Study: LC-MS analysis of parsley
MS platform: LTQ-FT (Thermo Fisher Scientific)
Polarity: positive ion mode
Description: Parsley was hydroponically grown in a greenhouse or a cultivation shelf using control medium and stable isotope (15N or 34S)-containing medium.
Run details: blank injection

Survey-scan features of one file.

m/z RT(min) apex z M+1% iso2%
327.271 63.97 5.0e3 - - -
614.349 63.97 4.2e3 - - -
343.266 64.01 4.9e3 - - -
355.230 64.04 4.2e3 - - -
1105.745 64.04 4.1e3 - - -
324.207 64.08 1.1e4 - - -
691.120 64.08 6.3e3 - - -
552.898 64.08 6.2e3 - - -
502.635 64.08 4.8e3 - - -
552.869 64.23 9.0e3 - - -
343.266 64.23 5.7e3 - - -
502.607 64.23 5.3e3 - - -
1105.711 64.23 4.4e3 - - -
198.185 64.26 5.3e3 1 21 -
357.245 64.26 4.1e3 - - -
391.284 64.38 4.2e3 - - -
199.987 64.38 4.1e3 - - -
199.988 64.41 4.6e3 - - -
227.983 64.41 4.5e3 - - -
614.284 64.45 9.7e3 - - -
552.857 64.45 8.2e3 - - -
691.066 64.45 8.1e3 - - -
552.873 64.49 1.1e4 - - -
502.613 64.49 7.2e3 - - -
512.272 64.52 7.6e3 - - -
614.328 64.52 6.7e3 - - -
552.896 64.52 6.3e3 - - -
614.304 64.56 1.2e4 - - -
691.088 64.56 1.0e4 - - -
789.814 64.56 6.4e3 - - -
1105.742 64.60 4.1e3 - - -
341.250 64.64 6.5e3 - - -
343.266 64.67 6.7e3 - - -
552.889 64.74 1.0e4 - - -
394.925 64.74 4.0e3 - - -
614.314 64.78 1.2e4 - - -
552.878 64.82 1.2e4 - - -
502.618 64.82 8.1e3 - - -
394.917 64.82 4.5e3 - - -
552.868 64.86 1.1e4 - - -
460.734 64.86 4.1e3 - - -
789.802 64.89 5.4e3 - - -
614.304 64.93 1.3e4 - - -
1382.124 64.93 5.4e3 - - -
425.290 64.93 4.0e3 - - -
614.277 64.97 5.4e3 - - -
341.250 65.08 7.0e3 - - -
391.284 65.08 4.6e3 - - -
502.602 65.12 7.6e3 - - -
394.907 65.12 4.9e3 - - -
425.280 65.12 4.2e3 - - -
614.312 65.19 5.7e3 - - -
327.271 65.19 5.7e3 - - -
249.206 65.23 4.0e3 - - -
502.604 65.26 6.7e3 - - -
614.289 65.34 1.2e4 - - -
1382.092 65.34 5.1e3 - - -
1105.693 65.34 4.7e3 - - -
552.861 65.37 1.1e4 - - -
789.791 65.37 5.8e3 - - -
198.185 65.37 4.5e3 - - -
324.207 65.41 1.1e4 1 29 -
327.271 65.41 5.5e3 - - -
391.284 65.41 4.3e3 - - -
552.844 65.45 6.7e3 - - -
691.072 65.52 9.7e3 - - -
198.185 65.52 5.4e3 - - -
394.903 65.52 4.5e3 - - -
460.719 65.52 4.4e3 - - -
691.048 65.63 7.6e3 - - -
552.835 65.63 5.4e3 - - -
502.588 65.63 5.3e3 - - -
327.271 65.70 5.2e3 - - -
614.263 65.74 7.5e3 - - -
552.876 65.78 8.5e3 - - -
391.284 65.78 4.6e3 - - -
691.088 65.81 7.1e3 - - -
198.185 65.81 4.8e3 - - -
614.276 65.89 1.0e4 - - -
691.059 65.89 9.1e3 - - -
552.851 65.89 8.5e3 - - -
1105.682 65.89 4.0e3 - - -
357.245 65.96 4.0e3 - - -
327.271 66.00 5.9e3 1 26 -
789.794 66.00 5.9e3 - - -
343.266 66.00 5.5e3 - - -
355.230 66.00 4.0e3 - - -
691.069 66.03 8.1e3 - - -
502.600 66.03 6.7e3 - - -
391.284 66.03 4.4e3 - - -
1105.704 66.07 4.3e3 - - -
324.207 66.11 1.1e4 - - -
614.316 66.18 7.6e3 - - -
691.105 66.18 7.2e3 - - -
614.327 66.18 6.1e3 - - -
502.632 66.18 4.3e3 - - -
691.093 66.22 8.2e3 - - -
552.888 66.22 7.0e3 - - -
502.618 66.29 5.8e3 - - -
614.302 66.33 1.3e4 - - -
343.266 66.33 6.0e3 - - -
1105.717 66.33 4.6e3 - - -
394.913 66.33 4.6e3 - - -
368.582 66.33 4.1e3 - - -
789.822 66.37 4.9e3 - - -
614.277 66.44 1.2e4 - - -
552.853 66.44 9.9e3 - - -
691.059 66.44 9.7e3 - - -
789.782 66.44 5.4e3 - - -
359.261 66.44 4.5e3 - - -
394.909 66.47 4.2e3 - - -
198.185 66.51 4.3e3 - - -
324.207 66.55 1.2e4 - - -
327.271 66.59 6.3e3 - - -
614.290 66.63 1.1e4 - - -
502.603 66.63 6.7e3 - - -
502.595 66.63 6.2e3 - - -
1105.697 66.63 4.7e3 - - -
341.250 66.71 7.7e3 1 27 -
502.631 66.71 4.9e3 - - -
691.070 66.74 9.4e3 - - -
394.905 66.74 4.1e3 - - -
327.271 66.78 6.4e3 - - -
343.266 66.78 6.3e3 1 32 -
249.206 66.78 4.0e3 - - -
357.245 66.82 4.5e3 - - -
502.622 66.89 7.1e3 - - -
1382.129 66.89 5.1e3 - - -
357.245 66.89 4.4e3 - - -
198.185 66.93 5.6e3 - - -
614.311 66.96 1.2e4 - - -
552.883 66.96 1.1e4 - - -
327.271 66.96 6.5e3 1 28 -
789.822 66.96 6.0e3 - - -
394.920 66.96 4.9e3 - - -
552.866 67.00 1.1e4 - - -
691.084 67.00 1.0e4 - - -
789.807 67.04 5.8e3 - - -
343.266 67.07 7.3e3 - - -
691.068 67.07 5.7e3 - - -
614.273 67.11 9.1e3 - - -
552.849 67.11 7.6e3 - - -
614.282 67.11 6.6e3 - - -
552.856 67.11 6.3e3 - - -
1105.715 67.15 4.9e3 - - -
357.245 67.15 4.8e3 - - -
327.271 67.18 6.7e3 - - -
394.911 67.18 4.3e3 - - -
614.303 67.22 1.2e4 - - -
324.207 67.22 1.2e4 - - -
552.875 67.22 1.0e4 - - -
502.615 67.22 6.8e3 - - -
691.099 67.26 1.0e4 - - -
394.916 67.26 4.2e3 - - -
614.314 67.29 1.0e4 - - -
789.826 67.29 5.5e3 - - -
552.890 67.40 4.3e3 - - -
552.869 67.48 9.9e3 - - -
324.207 67.59 1.2e4 1 24 -
552.860 67.59 1.1e4 - - -
614.284 67.59 1.1e4 - - -
691.069 67.59 1.0e4 - - -
502.604 67.59 7.2e3 - - -
789.784 67.59 5.8e3 - - -
394.903 67.59 5.0e3 - - -
460.717 67.59 4.2e3 - - -
327.271 67.63 7.2e3 - - -
614.266 67.66 1.1e4 - - -
552.841 67.66 1.1e4 - - -
327.271 67.92 7.0e3 - - -
552.881 67.96 1.2e4 - - -
691.100 67.96 1.1e4 - - -
394.919 67.96 5.5e3 - - -
921.454 67.96 4.6e3 - - -
460.739 67.96 4.0e3 - - -
327.271 68.03 7.0e3 - - -
502.633 68.03 4.9e3 - - -
614.328 68.11 1.2e4 - - -
552.897 68.11 1.0e4 - - -
789.844 68.11 6.3e3 - - -
552.911 68.11 4.2e3 - - -
614.316 68.14 1.3e4 - - -
1382.152 68.14 5.8e3 - - -
1105.736 68.14 5.1e3 - - -
324.207 68.18 1.1e4 - - -
789.824 68.18 6.4e3 - - -
198.185 68.25 4.8e3 - - -
359.261 68.25 4.6e3 - - -
691.061 68.29 1.1e4 - - -
552.852 68.29 1.1e4 - - -
502.594 68.29 7.3e3 - - -
789.777 68.29 6.2e3 - - -
394.897 68.29 4.3e3 - - -
341.250 68.36 1.0e4 - - -
327.271 68.36 7.5e3 - - -
381.243 68.36 5.0e3 - - -
552.894 68.40 1.1e4 - - -
460.725 68.44 4.0e3 - - -
614.296 68.47 1.3e4 - - -
691.079 68.47 1.1e4 - - -
